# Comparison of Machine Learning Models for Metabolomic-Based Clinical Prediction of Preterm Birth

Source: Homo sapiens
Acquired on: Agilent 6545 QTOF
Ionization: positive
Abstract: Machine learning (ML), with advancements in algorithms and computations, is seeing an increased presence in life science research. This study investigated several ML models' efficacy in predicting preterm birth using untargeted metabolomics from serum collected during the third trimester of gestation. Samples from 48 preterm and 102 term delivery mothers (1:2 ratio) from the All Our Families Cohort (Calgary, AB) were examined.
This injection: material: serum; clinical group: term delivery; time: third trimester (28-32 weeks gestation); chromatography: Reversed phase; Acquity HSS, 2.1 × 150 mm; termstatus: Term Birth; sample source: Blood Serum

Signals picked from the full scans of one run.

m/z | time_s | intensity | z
102.970 | 187 | 8.4e2 | -
144.102 | 187 | 7.7e2 | -
259.115 | 187 | 6.9e2 | -
61.509 | 187 | 6.1e2 | -
244.190 | 187 | 6.1e2 | -
110.060 | 187 | 6.7e2 | -
409.243 | 188 | 4.4e2 | -
77.513 | 188 | 4.4e2 | -
263.080 | 188 | 1.1e3 | -
109.041 | 188 | 5.5e2 | -
84.959 | 188 | 2.7e3 | -
231.170 | 188 | 1.9e3 | -
155.065 | 188 | 6.2e2 | -
129.554 | 188 | 6.1e2 | -
292.154 | 189 | 5.5e2 | -
133.051 | 189 | 1.0e3 | -
87.028 | 189 | 9.8e2 | -
224.090 | 189 | 1.5e3 | -
225.073 | 189 | 1.0e3 | -
107.541 | 190 | 1.6e3 | -
124.076 | 190 | 7.0e2 | -
263.136 | 190 | 5.7e2 | -
125.986 | 191 | 1.7e3 | -
332.206 | 191 | 1.2e3 | -
471.230 | 191 | 6.5e2 | -
195.110 | 191 | 8.0e2 | -
242.100 | 191 | 6.9e2 | -
178.123 | 191 | 6.0e2 | -
144.081 | 191 | 5.5e2 | -
213.073 | 192 | 2.7e3 | -
222.112 | 192 | 7.6e2 | -
168.100 | 192 | 5.4e2 | -
176.128 | 192 | 8.6e2 | -
183.064 | 193 | 2.0e3 | -
379.183 | 193 | 5.4e2 | -
513.303 | 193 | 4.6e2 | -
185.128 | 193 | 1.9e3 | -
277.124 | 193 | 6.0e2 | -
193.084 | 193 | 5.1e2 | -
208.095 | 194 | 2.3e3 | -
239.031 | 194 | 1.0e3 | -
380.253 | 194 | 7.9e2 | -
146.118 | 194 | 5.8e2 | -
247.127 | 194 | 4.4e2 | -
174.052 | 195 | 8.3e2 | -
215.089 | 195 | 2.3e3 | -
214.143 | 195 | 7.9e2 | -
115.075 | 195 | 4.8e2 | -
268.115 | 196 | 2.2e3 | -
152.070 | 196 | 1.1e3 | -
334.173 | 196 | 5.9e2 | -
290.147 | 196 | 4.4e2 | -
175.034 | 196 | 4.4e2 | -
261.121 | 196 | 3.1e3 | 1
257.099 | 196 | 2.4e3 | 1
211.094 | 196 | 1.9e3 | -
237.084 | 196 | 1.3e3 | -
165.112 | 196 | 9.5e2 | -
164.068 | 196 | 5.9e2 | -
132.004 | 196 | 5.8e2 | -
165.053 | 196 | 4.6e2 | -
491.656 | 196 | 2.7e3 | 1
140.107 | 196 | 2.4e3 | -
283.165 | 196 | 1.7e3 | 1
966.338 | 196 | 1.5e3 | 1
335.157 | 196 | 1.2e3 | -
143.070 | 196 | 9.1e2 | -
102.033 | 196 | 4.5e2 | -
249.064 | 196 | 4.4e2 | -
220.146 | 197 | 1.6e3 | -
944.356 | 197 | 1.3e3 | 1
472.682 | 197 | 1.3e3 | 2
221.092 | 197 | 7.8e2 | -
499.641 | 197 | 4.8e2 | -
381.198 | 197 | 4.9e2 | -
492.157 | 197 | 1.2e3 | 2
244.128 | 197 | 7.6e2 | -
222.144 | 197 | 6.3e2 | -
185.115 | 198 | 1.4e3 | -
243.120 | 198 | 9.2e2 | -
250.105 | 199 | 1.3e3 | -
240.122 | 199 | 4.7e2 | -
191.092 | 199 | 2.9e3 | 1
209.078 | 199 | 2.7e3 | -
194.079 | 199 | 6.0e2 | -
112.990 | 199 | 4.6e2 | -
187.076 | 200 | 6.8e2 | -
583.301 | 200 | 5.1e2 | -
225.073 | 200 | 2.4e3 | -
199.058 | 200 | 1.3e3 | -
287.109 | 200 | 1.0e3 | -
273.130 | 200 | 4.5e2 | -
181.084 | 201 | 3.2e3 | -
197.128 | 201 | 6.9e2 | -
180.101 | 201 | 4.7e2 | -
582.298 | 201 | 2.0e3 | -
248.126 | 201 | 5.4e2 | -
243.083 | 201 | 2.6e3 | 1
254.138 | 201 | 1.4e3 | -
624.371 | 201 | 5.5e2 | -
109.064 | 201 | 5.5e2 | -
136.111 | 201 | 4.9e2 | -
491.320 | 201 | 4.4e2 | -
182.079 | 202 | 1.5e3 | -
145.086 | 202 | 1.1e3 | -
167.997 | 202 | 9.7e2 | -
124.042 | 202 | 5.7e2 | -
196.095 | 202 | 5.6e2 | -
82.021 | 202 | 4.7e2 | -
138.044 | 202 | 4.5e2 | -
247.049 | 202 | 2.4e3 | -
277.116 | 202 | 1.1e3 | -
228.123 | 202 | 8.9e2 | -
293.090 | 202 | 6.7e2 | -
167.067 | 202 | 5.9e2 | -
89.530 | 202 | 5.1e2 | -
201.044 | 202 | 4.7e2 | -
275.083 | 202 | 5.6e2 | -
110.010 | 202 | 4.8e2 | -
363.132 | 202 | 4.7e2 | -
241.068 | 202 | 4.6e2 | -
367.182 | 203 | 2.8e3 | 1
267.131 | 203 | 2.3e3 | -
334.173 | 203 | 1.3e3 | -
163.034 | 203 | 1.2e3 | -
171.099 | 203 | 1.2e3 | -
351.151 | 203 | 1.2e3 | -
349.138 | 203 | 7.9e2 | -
184.097 | 203 | 1.9e3 | -
202.107 | 203 | 1.1e3 | -
260.149 | 203 | 8.7e2 | -
521.333 | 203 | 8.3e2 | -
170.081 | 203 | 7.2e2 | -
316.163 | 203 | 6.1e2 | -
425.188 | 203 | 1.4e3 | -
175.096 | 203 | 4.8e2 | -
446.226 | 203 | 4.6e2 | -
328.138 | 204 | 1.5e3 | -
395.177 | 204 | 1.3e3 | 1
334.139 | 204 | 4.8e2 | -
321.142 | 204 | 3.1e3 | 1
249.157 | 204 | 1.2e3 | -
437.311 | 204 | 8.8e2 | -
409.193 | 204 | 8.7e2 | -
437.226 | 204 | 4.9e2 | -
683.408 | 204 | 4.7e2 | -
223.108 | 204 | 2.7e3 | -
178.084 | 204 | 2.7e3 | -
299.159 | 204 | 1.4e3 | -
267.170 | 204 | 8.3e2 | -
225.122 | 204 | 8.2e2 | -
156.102 | 204 | 5.1e2 | -
187.089 | 205 | 2.0e3 | -
323.100 | 205 | 7.1e2 | -
358.182 | 205 | 6.4e2 | -
189.123 | 205 | 5.9e2 | -
239.148 | 205 | 2.9e3 | -
139.051 | 205 | 1.3e3 | -
256.175 | 205 | 8.1e2 | -
168.101 | 205 | 5.1e2 | -
237.109 | 205 | 4.7e2 | -
307.162 | 205 | 8.2e2 | -
228.092 | 205 | 6.1e2 | -
133.051 | 206 | 1.2e3 | -
173.058 | 206 | 4.9e2 | -
219.054 | 206 | 2.3e3 | -
87.028 | 206 | 1.5e3 | -
107.541 | 206 | 1.4e3 | -
73.065 | 206 | 1.3e3 | -
223.144 | 206 | 1.1e3 | -
173.018 | 206 | 1.1e3 | -
89.060 | 206 | 1.1e3 | -
145.017 | 206 | 5.0e2 | -
136.108 | 206 | 4.7e2 | -
167.001 | 206 | 8.0e2 | -
104.518 | 206 | 5.4e2 | -
117.091 | 206 | 5.3e2 | -
569.290 | 206 | 4.7e2 | -
111.044 | 207 | 9.0e2 | -
130.527 | 207 | 4.5e2 | -
117.102 | 207 | 8.7e2 | -
203.054 | 207 | 1.3e3 | -
548.379 | 207 | 7.0e2 | -
299.111 | 208 | 9.0e2 | -
346.173 | 208 | 7.1e2 | -
180.063 | 208 | 4.7e2 | -
441.331 | 208 | 2.8e3 | 1
379.183 | 208 | 1.5e3 | -
200.128 | 208 | 1.0e3 | -
693.366 | 208 | 8.0e2 | -
241.155 | 208 | 7.2e2 | -
143.072 | 208 | 1.8e3 | -
302.146 | 208 | 1.2e3 | -
420.209 | 208 | 6.7e2 | -
91.054 | 208 | 5.9e2 | -
462.219 | 208 | 5.5e2 | -
142.065 | 209 | 1.2e3 | -
635.323 | 209 | 7.8e2 | -
531.277 | 209 | 5.5e2 | -
447.132 | 209 | 5.5e2 | -
